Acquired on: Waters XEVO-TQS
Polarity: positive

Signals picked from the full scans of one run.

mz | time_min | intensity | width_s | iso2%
154.926 | 3.90 | 1.2e7 | 10 | -
760.555 | 3.93 | 9.5e6 | 7 | -
262.800 | 3.95 | 1.8e7 | 44 | -
348.839 | 3.95 | 1.2e7 | 23 | -
155.118 | 3.95 | 1.1e7 | 59 | -
415.350 | 3.95 | 9.7e6 | 13 | -
261.008 | 3.95 | 9.5e6 | 5 | -
263.120 | 3.97 | 1.9e7 | 40 | -
262.864 | 3.97 | 1.9e7 | 43 | -
262.992 | 3.97 | 1.8e7 | 46 | -
686.243 | 3.97 | 1.3e7 | 10 | -
570.131 | 3.97 | 1.1e7 | 8 | -
326.177 | 3.97 | 1.1e7 | 16 | -
414.838 | 3.97 | 1.0e7 | 11 | -
154.862 | 3.99 | 1.1e7 | 6 | -
371.180 | 3.99 | 1.0e7 | 10 | -
262.544 | 4.00 | 1.4e7 | 36 | -
263.248 | 4.00 | 1.3e7 | 31 | -
800.239 | 4.00 | 9.6e6 | 8 | -
269.202 | 4.02 | 1.8e7 | 18 | -
263.056 | 4.02 | 1.8e7 | 42 | -
262.608 | 4.02 | 1.8e7 | 39 | -
145.131 | 4.02 | 1.3e7 | 173 | -
345.126 | 4.02 | 1.2e7 | 10 | -
269.330 | 4.02 | 1.1e7 | 10 | -
345.190 | 4.02 | 1.0e7 | 4 | -
161.841 | 4.02 | 9.3e6 | 12 | -
833.266 | 4.02 | 9.2e6 | 12 | -
268.754 | 4.04 | 2.1e7 | 17 | -
268.498 | 4.04 | 2.0e7 | 56 | -
262.928 | 4.04 | 1.9e7 | 43 | -
268.690 | 4.04 | 1.9e7 | 18 | -
262.736 | 4.04 | 1.8e7 | 42 | -
269.266 | 4.04 | 1.6e7 | 12 | -
344.806 | 4.04 | 1.2e7 | 12 | -
344.998 | 4.04 | 1.2e7 | 17 | -
345.062 | 4.04 | 1.1e7 | 12 | -
488.069 | 4.04 | 1.1e7 | 13 | -
542.542 | 4.04 | 1.1e7 | 23 | -
392.945 | 4.04 | 9.2e6 | 15 | -
268.434 | 4.06 | 1.8e7 | 276 | -
262.672 | 4.06 | 1.6e7 | 42 | -
344.870 | 4.06 | 1.4e7 | 15 | -
344.742 | 4.06 | 1.4e7 | 13 | -
262.480 | 4.06 | 1.2e7 | 31 | -
144.683 | 4.06 | 1.2e7 | 25 | -
263.184 | 4.07 | 1.6e7 | 38 | -
128.933 | 4.07 | 1.3e7 | 10 | -
349.287 | 4.07 | 1.3e7 | 81 | -
128.805 | 4.07 | 1.2e7 | 11 | -
128.869 | 4.07 | 1.2e7 | 8 | -
129.061 | 4.07 | 1.2e7 | 8 | -
344.934 | 4.07 | 1.2e7 | 17 | -
415.286 | 4.07 | 1.2e7 | 14 | -
129.125 | 4.07 | 1.1e7 | 10 | -
128.997 | 4.09 | 1.2e7 | 10 | -
348.711 | 4.09 | 8.8e6 | 6 | -
488.261 | 4.11 | 1.1e7 | 20 | -
542.286 | 4.11 | 1.0e7 | 10 | -
348.775 | 4.11 | 1.0e7 | 5 | -
362.922 | 4.11 | 9.6e6 | 10 | -
542.030 | 4.13 | 1.1e7 | 28 | -
154.734 | 4.15 | 1.2e7 | 21 | -
610.265 | 4.15 | 1.0e7 | 10 | -
144.619 | 4.15 | 1.0e7 | 10 | -
162.033 | 4.15 | 1.0e7 | 10 | -
348.967 | 4.16 | 1.2e7 | 10 | -
402.035 | 4.16 | 1.1e7 | 14 | -
358.441 | 4.16 | 1.1e7 | 8 | -
488.197 | 4.16 | 1.1e7 | 36 | -
488.389 | 4.16 | 1.1e7 | 22 | -
356.905 | 4.16 | 1.1e7 | 4 | -
154.670 | 4.16 | 1.0e7 | 25 | -
488.453 | 4.16 | 9.6e6 | 15 | -
145.195 | 4.16 | 9.1e6 | 16 | -
832.498 | 4.18 | 1.2e7 | 22 | -
570.323 | 4.18 | 1.1e7 | 40 | -
760.363 | 4.18 | 1.1e7 | 22 | -
179.382 | 4.18 | 1.0e7 | 6 | -
261.136 | 4.18 | 1.0e7 | 13 | -
358.505 | 4.20 | 1.0e7 | 8 | -
800.559 | 4.20 | 9.6e6 | 12 | -
542.222 | 4.22 | 1.3e7 | 33 | -
239.754 | 4.22 | 1.1e7 | 24 | -
155.054 | 4.23 | 1.2e7 | 39 | -
155.182 | 4.23 | 1.1e7 | 17 | -
570.131 | 4.23 | 1.1e7 | 7 | -
833.010 | 4.23 | 1.0e7 | 6 | -
270.290 | 4.23 | 9.6e6 | 8 | -
832.946 | 4.25 | 1.2e7 | 15 | -
686.307 | 4.25 | 9.7e6 | 11 | -
832.178 | 4.27 | 1.3e7 | 68 | -
542.286 | 4.27 | 1.2e7 | 21 | -
402.227 | 4.27 | 1.1e7 | 61 | -
800.367 | 4.29 | 1.2e7 | 6 | -
326.433 | 4.29 | 1.2e7 | 17 | -
801.007 | 4.29 | 1.1e7 | 16 | -
326.498 | 4.29 | 1.0e7 | 10 | -
800.623 | 4.29 | 9.5e6 | 15 | -
488.069 | 4.30 | 1.1e7 | 11 | -
154.798 | 4.32 | 1.3e7 | 49 | -
570.643 | 4.32 | 1.1e7 | 6 | -
801.135 | 4.32 | 9.7e6 | 12 | -
154.606 | 4.32 | 9.7e6 | 11 | -
326.305 | 4.32 | 8.9e6 | 11 | -
154.862 | 4.34 | 1.2e7 | 38 | -
760.619 | 4.34 | 1.1e7 | 8 | -
760.427 | 4.34 | 1.1e7 | 28 | -
832.562 | 4.36 | 1.4e7 | 79 | -
760.491 | 4.36 | 1.0e7 | 17 | -
154.926 | 4.37 | 1.3e7 | 65 | -
570.451 | 4.37 | 1.2e7 | 23 | -
832.690 | 4.37 | 1.1e7 | 54 | -
460.480 | 4.41 | 1.1e7 | 16 | -
833.010 | 4.41 | 1.1e7 | 15 | -
144.939 | 4.43 | 1.4e7 | 194 | -
800.303 | 4.43 | 1.1e7 | 12 | -
161.777 | 4.43 | 1.0e7 | 4 | -
833.138 | 4.43 | 8.8e6 | 10 | -
348.839 | 4.45 | 1.1e7 | 7 | -
348.775 | 4.45 | 1.1e7 | 16 | -
262.992 | 4.46 | 1.1e7 | 7 | -
415.222 | 4.48 | 1.1e7 | 15 | -
542.414 | 4.48 | 1.1e7 | 8 | -
262.800 | 4.48 | 1.1e7 | 12 | -
362.858 | 4.48 | 1.1e7 | 10 | -
800.495 | 4.50 | 1.1e7 | 6 | -
154.990 | 4.52 | 1.3e7 | 65 | -
144.811 | 4.52 | 1.3e7 | 193 | -
262.928 | 4.52 | 1.2e7 | 17 | -
145.195 | 4.52 | 1.1e7 | 28 | -
610.265 | 4.52 | 1.0e7 | 17 | -
609.497 | 4.52 | 9.3e6 | 12 | -
610.329 | 4.53 | 9.9e6 | 8 | -
268.498 | 4.55 | 1.3e7 | 65 | -
348.967 | 4.55 | 1.2e7 | 25 | -
387.760 | 4.55 | 1.2e7 | 30 | -
356.585 | 4.55 | 1.1e7 | 12 | -
800.623 | 4.55 | 1.0e7 | 11 | -
800.559 | 4.55 | 9.3e6 | 10 | -
402.099 | 4.57 | 1.3e7 | 30 | -
162.225 | 4.57 | 9.1e6 | 6 | -
832.498 | 4.59 | 9.8e6 | 6 | -
144.683 | 4.60 | 1.1e7 | 25 | -
161.713 | 4.60 | 1.1e7 | 12 | -
570.387 | 4.60 | 1.0e7 | 13 | -
570.451 | 4.60 | 1.0e7 | 19 | -
348.839 | 4.60 | 9.7e6 | 4 | -
832.946 | 4.60 | 9.6e6 | 6 | -
155.182 | 4.62 | 1.0e7 | 8 | -
154.734 | 4.64 | 1.0e7 | 10 | -
832.626 | 4.64 | 1.0e7 | 22 | -
488.005 | 4.64 | 9.1e6 | 11 | -
460.095 | 4.66 | 1.3e7 | 29 | -
516.682 | 4.66 | 1.2e7 | 87 | -
144.619 | 4.66 | 1.1e7 | 18 | -
460.415 | 4.67 | 1.1e7 | 47 | -
832.434 | 4.71 | 1.0e7 | 35 | -
832.818 | 4.73 | 1.1e7 | 11 | -
570.259 | 4.73 | 1.1e7 | 10 | -
460.480 | 4.74 | 9.9e6 | 6 | -
799.599 | 4.76 | 1.6e7 | 198 | -
542.542 | 4.76 | 1.2e7 | 15 | -
251.021 | 4.78 | 1.2e7 | 16 | -
488.005 | 4.78 | 1.1e7 | 4 | -
401.971 | 4.78 | 1.0e7 | 37 | -
832.306 | 4.80 | 1.2e7 | 61 | -
162.225 | 4.80 | 1.2e7 | 11 | -
760.491 | 4.80 | 1.1e7 | 21 | -
357.097 | 4.80 | 1.1e7 | 28 | -
250.765 | 4.80 | 1.1e7 | 20 | -
253.069 | 4.80 | 1.0e7 | 25 | -
800.687 | 4.82 | 1.4e7 | 153 | -
356.585 | 4.82 | 1.4e7 | 163 | -
144.747 | 4.82 | 1.3e7 | 153 | -
161.841 | 4.82 | 1.2e7 | 41 | -
542.414 | 4.82 | 1.1e7 | 31 | -
570.515 | 4.82 | 1.1e7 | 28 | -
570.195 | 4.82 | 9.9e6 | 17 | -
800.431 | 4.83 | 1.3e7 | 131 | -
250.637 | 4.83 | 1.2e7 | 11 | -
610.265 | 4.83 | 1.0e7 | 21 | -
832.882 | 4.83 | 1.0e7 | 13 | -
534.285 | 4.83 | 9.3e6 | 5 | -
161.713 | 4.85 | 1.1e7 | 29 | -
832.946 | 4.85 | 9.1e6 | 6 | -
800.367 | 4.89 | 1.2e7 | 140 | -
542.158 | 4.89 | 1.2e7 | 104 | -
250.573 | 4.89 | 9.9e6 | 11 | -
402.419 | 4.89 | 9.8e6 | 6 | -
800.943 | 4.90 | 1.3e7 | 98 | -
800.623 | 4.90 | 1.3e7 | 84 | -
801.071 | 4.90 | 1.1e7 | 129 | -
831.666 | 4.90 | 1.1e7 | 16 | -
832.818 | 4.90 | 9.3e6 | 7 | -
800.559 | 4.92 | 1.1e7 | 21 | -
800.815 | 4.94 | 1.3e7 | 54 | -
154.734 | 4.94 | 1.2e7 | 24 | -
161.777 | 4.94 | 1.1e7 | 38 | -
155.118 | 4.94 | 1.0e7 | 11 | -
